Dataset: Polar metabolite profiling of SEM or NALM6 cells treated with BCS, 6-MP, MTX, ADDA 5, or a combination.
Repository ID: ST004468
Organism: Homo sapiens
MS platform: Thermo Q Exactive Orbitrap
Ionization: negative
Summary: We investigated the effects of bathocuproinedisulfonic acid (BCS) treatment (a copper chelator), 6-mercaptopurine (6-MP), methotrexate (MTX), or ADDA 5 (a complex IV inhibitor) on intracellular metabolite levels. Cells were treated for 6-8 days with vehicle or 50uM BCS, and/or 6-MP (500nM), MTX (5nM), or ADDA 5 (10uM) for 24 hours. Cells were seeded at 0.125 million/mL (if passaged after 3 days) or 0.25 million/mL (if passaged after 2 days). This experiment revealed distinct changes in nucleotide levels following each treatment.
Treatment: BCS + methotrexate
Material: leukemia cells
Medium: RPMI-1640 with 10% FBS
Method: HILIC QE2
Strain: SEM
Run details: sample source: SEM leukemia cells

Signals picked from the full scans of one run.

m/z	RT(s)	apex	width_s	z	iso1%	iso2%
400.061	142	6.1e5	6	1	21	-
206.058	142	5.8e5	6	-	-	-
428.056	142	5.7e5	6	1	16	-
185.029	142	5.4e5	6	-	-	-
137.073	142	5.4e5	10	-	-	-
207.013	142	5.0e5	7	-	-	-
414.077	142	4.7e5	6	-	-	-
263.067	142	4.7e5	6	1	7	-
386.082	142	3.4e5	6	1	12	-
443.038	142	3.1e5	4	-	-	-
413.953	142	3.0e5	4	-	-	-
88.004	142	2.9e5	13	-	-	-
504.072	142	2.9e5	11	-	-	-
430.072	142	2.9e5	6	-	-	-
479.091	142	2.5e5	4	-	-	-
256.073	142	2.4e5	5	-	-	-
323.089	142	2.3e5	7	-	-	-
550.077	142	2.2e5	8	1	39	-
256.156	142	2.2e5	7	-	-	-
548.062	142	2.0e5	4	-	-	-
287.050	142	1.9e5	6	-	-	-
328.040	142	1.8e5	7	-	-	-
222.000	142	1.8e5	4	-	-	-
582.094	142	1.7e5	4	-	-	-
348.066	142	1.7e5	7	-	-	-
627.052	142	1.6e5	8	1	29	-
279.099	142	1.5e5	6	-	-	-
331.142	142	1.5e5	6	-	-	-
261.088	142	1.4e5	6	-	-	-
433.098	142	1.4e5	4	-	-	-
560.993	143	1.5e6	3	1	21	8
260.050	143	5.9e5	13	1	27	-
505.121	143	3.3e5	3	-	-	-
362.045	143	3.2e5	15	-	-	-
247.036	143	1.8e5	6	-	-	-
123.058	144	2.2e6	10	-	-	-
109.042	144	2.0e6	12	-	-	-
279.992	144	2.0e6	5	1	13	-
515.981	144	1.9e6	6	1	23	14
253.047	144	1.4e6	10	-	-	-
206.005	144	1.2e6	6	-	-	-
561.149	144	1.2e6	4	1	30	4
176.036	144	1.2e6	6	-	-	-
140.037	144	1.1e6	4	-	-	-
143.981	144	1.1e6	7	-	-	-
128.994	144	1.1e6	7	-	-	-
153.024	144	1.0e6	10	-	-	-
129.057	144	9.5e5	7	-	-	-
396.033	144	9.4e5	6	1	24	4
491.105	144	9.1e5	3	1	29	-
201.973	144	9.1e5	9	-	-	-
139.052	144	8.6e5	16	-	-	-
197.013	144	7.9e5	6	-	-	-
703.999	144	7.2e5	6	-	-	-
526.165	144	7.0e5	3	1	24	-
123.021	144	7.0e5	9	-	-	-
254.698	144	5.7e5	3	-	-	-
81.046	144	5.5e5	126	-	-	-
133.013	144	5.5e5	6	-	-	-
168.014	144	5.5e5	31	-	-	-
166.065	144	5.1e5	6	-	-	-
134.046	144	4.9e5	10	-	-	-
157.088	144	4.7e5	10	-	-	-
312.996	144	4.4e5	3	-	-	-
435.062	144	4.2e5	5	-	-	-
267.099	144	4.1e5	4	-	-	-
120.005	144	3.9e5	7	-	-	-
385.034	144	3.6e5	5	-	-	-
339.084	144	3.5e5	4	-	-	-
173.119	144	3.2e5	26	-	-	-
534.046	144	3.2e5	4	-	-	-
351.003	144	3.1e5	4	-	-	-
392.055	144	3.0e5	6	-	-	-
244.029	144	2.8e5	4	-	-	-
373.991	144	2.8e5	4	-	-	-
421.017	144	2.6e5	5	-	-	-
91.030	144	2.5e5	9	-	-	-
225.034	144	2.4e5	3	-	-	-
428.002	144	2.3e5	4	-	-	-
199.009	144	2.2e5	9	-	-	-
305.078	144	2.1e5	7	-	-	-
604.088	144	2.0e5	6	-	-	-
344.035	144	2.0e5	6	-	-	-
270.044	144	1.9e5	4	-	-	-
99.009	144	1.9e5	31	-	-	-
241.145	144	1.9e5	6	-	-	-
514.673	144	1.8e5	4	-	-	-
677.054	144	1.7e5	6	-	-	-
421.136	144	1.7e5	3	-	-	-
408.106	144	1.6e5	4	-	-	-
302.991	144	1.6e5	4	-	-	-
425.108	144	1.6e5	4	-	-	-
320.089	144	1.6e5	4	-	-	-
483.258	144	1.5e5	4	-	-	-
403.126	144	1.4e5	4	-	-	-
497.093	145	1.3e6	17	1	19	-
336.977	145	7.5e5	18	-	-	-
584.110	145	7.0e5	6	1	17	-
481.106	145	2.2e5	4	-	-	-
117.047	145	2.2e6	7	-	-	-
105.047	145	2.0e6	10	-	-	-
122.026	145	1.9e6	9	-	-	-
134.050	145	1.8e6	10	-	-	-
167.047	145	1.6e6	15	-	-	-
137.037	145	1.5e6	16	-	-	-
95.025	145	1.5e6	12	-	-	-
661.057	145	1.2e6	12	1	35	12
106.018	145	1.2e6	13	-	-	-
112.042	145	1.1e6	13	-	-	-
94.030	145	1.0e6	12	-	-	-
93.046	145	9.8e5	7	-	-	-
278.013	145	7.4e5	13	1	12	-
119.026	145	7.4e5	7	-	-	-
111.058	145	6.7e5	12	-	-	-
207.078	145	3.5e5	7	-	-	-
110.026	145	3.0e5	31	-	-	-
238.049	145	2.7e5	3	-	-	-
193.026	145	2.7e5	10	-	-	-
232.024	145	2.0e5	3	-	-	-
120.034	145	1.9e5	10	-	-	-
245.972	145	1.6e5	4	-	-	-
623.096	145	1.5e5	13	-	-	-
474.061	145	1.5e5	9	-	-	-
93.035	147	1.6e5	46	-	-	-
107.026	148	2.1e5	16	-	-	-
213.079	148	1.9e5	6	-	-	-
828.579	148	1.7e5	6	-	-	-
147.058	149	2.2e6	15	1	14	-
235.073	149	3.5e5	18	-	-	-
324.019	149	3.5e5	13	1	15	-
135.040	149	3.2e5	10	-	-	-
794.556	149	2.5e5	41	-	-	-
213.965	149	2.3e5	10	-	-	-
748.533	149	2.1e5	9	-	-	-
805.988	149	1.8e5	9	-	-	-
193.016	149	1.6e5	7	-	-	-
591.159	151	1.8e6	15	1	28	7
135.016	151	1.6e6	12	-	-	-
135.101	151	9.9e5	9	-	-	-
203.003	151	5.9e5	7	-	-	-
205.062	151	4.7e5	21	-	-	-
620.042	151	4.5e5	14	1	24	-
229.023	151	3.9e5	21	-	-	-
119.063	151	3.6e5	7	-	-	-
662.982	151	2.9e5	6	1	14	-
275.067	151	2.4e5	16	-	-	-
382.005	151	2.0e5	7	-	-	-
165.032	151	2.0e5	38	-	-	-
201.068	151	1.7e5	12	-	-	-
264.992	151	1.4e5	9	-	-	-
217.062	152	4.3e5	26	-	-	-
167.084	152	3.4e5	13	-	-	-
245.057	152	2.1e5	18	-	-	-
156.014	152	2.1e5	6	-	-	-
806.595	152	1.5e5	10	-	-	-
819.562	152	1.4e5	28	-	-	-
173.119	152	1.4e5	10	-	-	-
172.992	154	9.7e5	10	-	-	-
290.990	154	6.2e5	14	-	-	-
183.996	154	5.6e5	13	-	-	-
337.991	154	5.3e5	15	1	10	14
476.077	154	2.1e5	32	-	-	-
757.137	154	1.7e5	9	-	-	-
306.019	154	1.5e5	16	-	-	-
248.076	155	2.0e5	29	-	-	-
273.053	155	1.6e5	16	-	-	-
602.121	155	1.6e5	24	-	-	-
149.001	155	1.4e5	10	-	-	-
353.099	157	4.1e5	30	-	-	-
192.068	157	3.2e5	29	-	-	-
149.073	157	1.9e5	34	-	-	-
716.526	157	1.8e5	19	-	-	-
872.602	157	1.7e5	24	-	-	-
91.022	158	7.9e5	19	-	-	-
210.024	158	4.5e5	18	-	-	-
462.044	158	2.1e5	33	-	-	-
211.098	158	2.0e5	34	-	-	-
426.955	158	2.0e5	16	-	-	-
398.970	158	1.8e5	16	-	-	-
137.008	158	1.7e5	22	-	-	-
135.074	158	1.6e5	9	-	-	-
143.073	158	1.4e5	31	-	-	-
173.073	160	1.7e5	16	-	-	-
292.040	160	1.6e5	27	-	-	-
116.930	161	2.3e5	53	-	-	-
822.582	161	2.1e5	41	-	-	-
204.052	161	1.7e5	18	-	-	-
337.980	161	1.7e5	29	-	-	-
856.611	161	1.3e5	40	-	-	-
213.079	163	1.8e5	43	-	-	-
139.008	163	1.7e5	10	-	-	-
266.115	163	1.4e5	27	-	-	-
461.041	164	9.0e5	29	-	-	-
147.021	164	8.9e5	21	-	-	-
310.003	164	7.1e5	20	1	15	-
135.053	164	7.0e5	10	-	-	-
83.014	164	6.6e5	10	-	-	-
548.061	164	3.9e5	28	-	-	-
366.057	164	3.1e5	22	-	-	-
284.023	164	1.5e5	22	-	-	-
261.937	166	8.6e5	19	-	-	-
260.028	166	8.0e5	44	1	9	-
128.010	166	4.0e5	18	-	-	-
173.003	166	1.8e5	15	-	-	-
126.906	166	1.4e5	15	-	-	-
365.065	167	1.1e6	30	1	12	-
219.078	167	9.8e5	32	1	17	-
338.100	167	3.7e5	37	-	-	-
290.061	167	3.3e5	28	-	-	-
553.096	167	2.7e5	36	-	-	-
266.013	167	2.5e5	19	1	8	-
164.056	167	1.5e5	13	-	-	-
126.013	169	1.3e6	18	1	7	-
247.073	169	1.2e6	32	-	-	-
144.031	169	6.2e5	22	-	-	-
101.061	169	3.2e5	34	-	-	-
552.093	170	1.1e6	41	-	-	-
181.063	170	9.6e5	28	-	-	-
577.089	170	6.3e5	22	-	-	-
413.942	170	6.2e5	24	1	16	19
522.083	170	5.4e5	36	-	-	-
211.073	170	4.0e5	19	-	-	-
233.057	170	1.4e5	19	-	-	-
384.963	171	1.5e5	21	-	-	-
163.053	172	1.2e6	63	-	-	-
423.060	172	2.0e5	22	1	13	-
536.096	172	1.5e5	41	1	21	-
519.069	173	7.0e5	43	1	39	-
84.009	173	4.7e5	22	-	-	-
197.976	173	2.0e5	19	-	-	-
177.068	173	1.5e5	37	-	-	-
523.086	173	1.4e5	34	-	-	-
170.010	174	7.7e5	13	-	-	-
122.008	174	4.7e5	79	-	-	-
578.093	174	1.7e5	19	-	-	-
140.013	174	1.4e5	10	-	-	-
102.002	174	1.4e5	9	-	-	-
149.999	176	1.1e6	81	-	-	-
161.991	176	7.1e5	75	-	-	-
260.530	176	2.7e5	32	-	-	-
135.016	176	2.3e5	16	-	-	-
408.005	176	1.4e5	28	-	-	-
185.003	176	1.4e5	12	-	-	-
150.991	177	6.6e5	78	-	-	-
260.034	177	4.9e5	15	-	-	-
220.019	177	3.4e5	12	-	-	-
122.996	177	1.8e5	54	-	-	-
166.986	177	1.4e5	22	-	-	-
100.040	179	1.3e6	12	-	-	-
98.025	179	2.8e5	32	-	-	-
447.975	179	1.9e5	37	-	-	-
116.037	179	1.9e5	18	-	-	-
354.053	179	1.8e5	16	-	-	-
300.045	179	1.4e5	17	-	-	-
411.051	180	1.5e5	30	-	-	-
446.971	182	9.8e5	38	-	-	-
353.049	182	9.8e5	15	-	-	-
265.029	182	1.2e6	21	-	-	-
340.033	182	6.3e5	24	1	15	-
650.041	182	4.9e5	14	1	31	8
299.041	182	4.0e5	14	-	-	-
679.069	182	3.4e5	17	-	-	-
219.176	182	2.9e5	69	-	-	-
191.047	182	2.3e5	35	-	-	-
106.997	182	2.2e5	28	-	-	-
125.026	182	1.9e5	25	-	-	-
165.993	182	1.8e5	56	-	-	-
199.026	182	1.5e5	19	-	-	-
147.021	183	1.1e6	59	-	-	-
295.040	183	7.5e5	24	1	17	-
512.062	183	4.3e5	15	1	19	-
533.992	183	3.7e5	18	-	-	-
526.132	183	3.7e5	14	1	23	-
197.980	183	3.0e5	21	-	-	-
181.015	183	2.7e5	35	-	-	-
350.045	183	2.0e5	20	-	-	-
197.914	183	1.7e5	22	-	-	-
153.991	183	1.7e5	10	-	-	-
194.047	183	1.6e5	34	-	-	-
407.002	184	6.0e5	34	-	-	-
309.019	185	6.1e5	24	-	-	-
198.041	185	2.7e5	22	-	-	-
190.055	185	2.3e5	27	-	-	-
341.025	185	2.1e5	22	-	-	-
195.042	185	1.8e5	24	-	-	-
415.007	185	1.5e5	24	-	-	-
164.036	185	1.5e5	22	-	-	-
628.111	185	1.4e5	12	-	-	-
368.966	186	2.7e5	16	1	8	-
209.057	186	1.7e6	28	-	-	-
179.047	186	7.3e5	37	-	-	-
545.044	186	3.6e5	28	-	-	-
354.029	186	3.4e5	21	1	27	-
198.987	186	2.9e5	29	-	-	-
197.995	186	2.7e5	25	-	-	-
439.046	186	2.1e5	28	1	11	-
176.029	186	1.5e5	18	-	-	-
154.997	186	1.5e5	6	-	-	-
266.032	186	1.4e5	19	-	-	-
563.020	187	5.4e5	22	-	-	-
490.881	188	1.8e6	35	-	-	-
151.995	188	4.5e5	26	-	-	-
197.997	188	3.4e5	25	-	-	-
251.068	188	2.3e5	23	-	-	-
200.987	188	2.2e5	28	-	-	-
198.062	188	1.6e5	21	-	-	-
170.047	188	1.5e5	18	-	-	-
286.057	188	1.4e5	15	-	-	-
442.932	189	6.8e5	32	-	-	-
128.037	189	4.5e5	28	-	-	-
680.052	189	3.6e5	11	1	29	-
219.042	191	4.2e5	21	-	-	-
491.884	191	3.3e5	28	-	-	-
186.114	191	2.7e5	28	-	-	-
206.094	191	2.3e5	34	-	-	-
210.061	191	2.0e5	28	-	-	-
244.946	191	1.7e5	20	-	-	-
578.073	191	1.6e5	13	-	-	-
394.072	191	1.5e5	38	1	15	-
340.014	192	6.1e5	13	-	-	-
449.012	192	2.8e5	25	1	24	-
681.035	192	1.9e5	10	1	40	-
166.052	192	1.4e5	16	-	-	-
154.996	192	1.4e5	10	-	-	-
154.052	192	1.4e5	19	-	-	-
119.063	192	1.4e5	22	-	-	-
124.995	194	6.7e5	10	-	-	-
108.005	194	3.8e5	31	-	-	-
293.078	194	2.8e5	26	1	21	-
165.998	194	2.1e5	32	-	-	-
165.021	194	1.6e5	48	-	-	-
153.993	194	1.6e5	7	-	-	-
199.961	194	1.4e5	28	-	-	-
443.936	194	1.4e5	26	-	-	-
564.004	195	4.6e5	14	1	29	7
250.018	195	3.7e5	33	-	-	-
492.876	195	4.6e5	33	-	-	-
199.991	195	4.5e5	26	-	-	-
202.036	195	3.7e5	15	-	-	-
522.853	195	2.2e5	24	-	-	-
443.095	197	9.9e5	37	1	26	-
175.052	197	3.7e5	32	-	-	-
285.025	197	1.7e5	9	-	-	-
127.031	197	1.5e5	12	-	-	-
311.089	198	2.3e5	26	-	-	-
182.047	198	1.9e5	37	-	-	-
212.057	198	1.8e5	28	-	-	-
287.997	199	6.6e5	28	-	-	-
441.079	199	4.8e5	29	-	-	-
195.004	199	2.0e5	38	-	-	-
546.047	199	1.4e5	22	-	-	-
193.063	201	1.0e6	64	-	-	-
371.110	201	3.6e5	39	-	-	-
223.073	201	2.7e5	19	-	-	-
341.099	201	2.5e5	28	1	26	-
95.980	201	1.6e5	57	-	-	-
314.052	201	1.5e5	28	-	-	-
410.983	201	1.4e5	13	-	-	-
871.594	201	1.4e5	6	-	-	-
107.992	202	2.0e6	9	-	-	-
383.976	202	2.4e5	21	-	-	-
124.042	202	2.1e5	16	-	-	-
480.891	202	1.9e5	19	-	-	-
131.063	202	1.8e5	23	-	-	-
410.019	202	1.5e5	7	-	-	-
80.965	204	8.6e5	123	-	-	-
153.990	204	2.2e5	19	-	-	-
337.980	204	2.1e5	27	-	-	-
127.005	204	1.4e5	23	-	-	-
380.984	204	1.4e5	18	-	-	-
151.965	205	2.2e6	45	-	-	-
379.992	205	5.4e5	23	-	-	-
140.000	205	3.4e5	16	-	-	-
183.984	205	3.3e5	20	-	-	-
220.019	205	2.9e5	4	-	-	-
257.031	205	2.5e5	15	-	-	-
185.113	205	2.4e5	60	-	-	-
126.021	205	2.1e5	29	-	-	-
437.012	205	1.9e5	19	-	-	-
458.943	205	1.9e5	29	-	-	-
426.698	205	1.4e5	6	-	-	-
89.024	207	1.1e6	15	-	-	-
256.047	207	8.6e5	39	-	-	-
117.021	207	8.3e5	15	-	-	-
140.013	207	3.0e5	13	-	-	-
185.021	207	2.0e5	15	-	-	-
245.039	207	1.7e5	15	-	-	-
171.031	207	1.6e5	12	-	-	-
135.031	208	1.5e6	13	-	-	-
161.010	208	5.2e5	15	-	-	-
172.955	208	2.1e5	9	-	-	-
384.969	208	2.0e5	17	-	-	-
113.026	208	2.0e5	20	-	-	-
426.710	208	2.0e5	5	-	-	-
888.856	208	1.8e5	7	-	-	-
584.909	209	1.8e5	10	-	-	-
152.000	210	1.3e6	19	-	-	-
321.965	210	7.3e5	19	-	-	-
396.998	210	6.5e5	31	1	17	-
186.005	210	5.7e5	22	-	-	-
